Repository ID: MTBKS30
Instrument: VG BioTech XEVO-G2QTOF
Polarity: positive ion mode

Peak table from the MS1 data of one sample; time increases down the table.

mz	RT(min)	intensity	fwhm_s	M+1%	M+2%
491.164	4.87	2.6e2	9	-	-
789.326	4.87	1.6e2	12	-	-
128.953	4.91	1.7e2	16	-	-
501.210	4.92	3.3e2	6	-	-
1106.411	4.92	2.4e2	6	-	-
209.154	4.94	3.5e2	8	-	-
163.039	4.94	3.2e2	5	-	-
763.278	4.94	2.9e2	8	-	-
265.177	4.94	2.8e2	7	-	-
545.211	4.94	2.5e2	6	-	-
169.976	4.94	2.3e2	19	-	-
680.250	4.94	1.8e2	8	-	-
650.194	4.95	4.8e2	4	-	-
581.198	4.95	3.5e2	3	-	-
137.094	4.95	1.5e2	10	-	-
612.257	4.95	1.4e2	9	-	-
618.248	4.97	4.6e2	9	-	-
130.966	4.97	2.0e2	7	-	-
656.379	4.97	1.9e2	4	-	-
632.261	4.97	1.8e2	4	-	-
656.360	4.98	3.6e2	5	-	-
581.211	4.98	2.4e2	8	-	-
130.005	4.98	2.3e2	5	-	-
662.222	4.98	2.2e2	10	-	-
265.152	4.98	1.9e2	17	-	-
838.288	4.98	1.2e2	7	-	-
459.225	4.99	3.5e2	5	-	-
203.180	4.99	2.6e2	4	-	-
112.018	4.99	1.9e2	10	-	-
135.115	5.00	2.7e2	8	-	-
497.173	5.00	1.3e2	8	-	-
529.206	5.04	5.0e2	8	-	-
485.233	5.04	3.6e2	9	-	-
159.118	5.04	2.6e2	6	-	-
161.133	5.04	2.5e2	4	-	-
203.176	5.04	2.0e2	13	-	-
123.115	5.04	1.6e2	14	-	-
119.084	5.04	1.5e2	9	-	-
155.106	5.04	1.2e2	12	-	-
173.131	5.04	1.2e2	28	-	-
610.155	5.06	4.3e2	12	-	-
1071.384	5.06	2.7e2	9	-	-
217.158	5.06	2.5e2	7	-	-
761.135	5.06	2.2e2	14	-	-
235.165	5.06	2.1e2	18	-	-
765.131	5.06	1.7e2	9	-	-
165.127	5.06	1.6e2	5	-	-
1169.334	5.08	4.9e2	5	-	-
441.301	5.08	4.2e2	7	-	-
235.171	5.08	2.1e2	13	-	-
149.132	5.08	1.6e2	17	-	-
237.150	5.08	1.2e2	11	-	-
163.112	5.08	1.2e2	13	-	-
726.368	5.11	3.4e2	8	-	-
1133.364	5.11	1.4e2	13	-	-
607.079	5.11	1.2e2	12	-	-
1259.375	5.13	4.1e2	6	-	-
464.179	5.13	2.3e2	8	-	-
649.195	5.18	5.1e2	9	37	-
285.220	5.18	1.7e2	11	-	-
623.147	5.20	5.1e2	10	-	-
663.126	5.20	4.5e2	9	42	-
526.184	5.22	2.3e2	11	-	-
525.172	5.24	4.3e2	10	-	-
554.242	5.24	3.4e2	10	-	-
646.265	5.24	2.5e2	9	-	-
233.190	5.24	1.8e2	12	-	-
169.974	5.26	1.3e2	12	-	-
177.055	5.30	4.9e2	6	-	-
1140.371	5.30	2.8e2	14	-	-
161.133	5.30	1.3e2	18	-	-
573.146	5.32	4.7e2	5	-	-
747.136	5.32	2.3e2	10	-	-
567.229	5.32	1.3e2	16	-	-
1021.370	5.34	4.9e2	5	-	-
209.152	5.34	2.5e2	32	-	-
269.226	5.34	1.6e2	10	-	-
614.273	5.34	1.6e2	4	-	-
309.207	5.34	1.5e2	11	-	-
190.958	5.34	1.2e2	15	-	-
239.129	5.36	3.8e2	8	-	-
659.377	5.36	3.0e2	10	-	-
535.231	5.36	1.2e2	8	-	-
185.155	5.38	2.6e2	7	-	-
231.048	5.38	1.7e2	11	-	-
145.104	5.38	1.5e2	18	-	-
221.193	5.38	1.2e2	13	-	-
111.019	5.42	3.4e2	10	-	-
579.198	5.42	2.3e2	9	-	-
163.039	5.42	1.4e2	10	-	-
217.156	5.43	2.2e2	7	-	-
171.148	5.43	1.2e2	11	-	-
203.180	5.44	2.4e2	14	-	-
235.170	5.44	2.4e2	14	-	-
485.214	5.44	2.1e2	8	-	-
614.279	5.44	1.8e2	10	-	-
233.155	5.44	1.6e2	20	-	-
481.217	5.44	1.2e2	9	-	-
1071.378	5.46	4.3e2	7	98	-
127.040	5.46	4.1e2	4	-	-
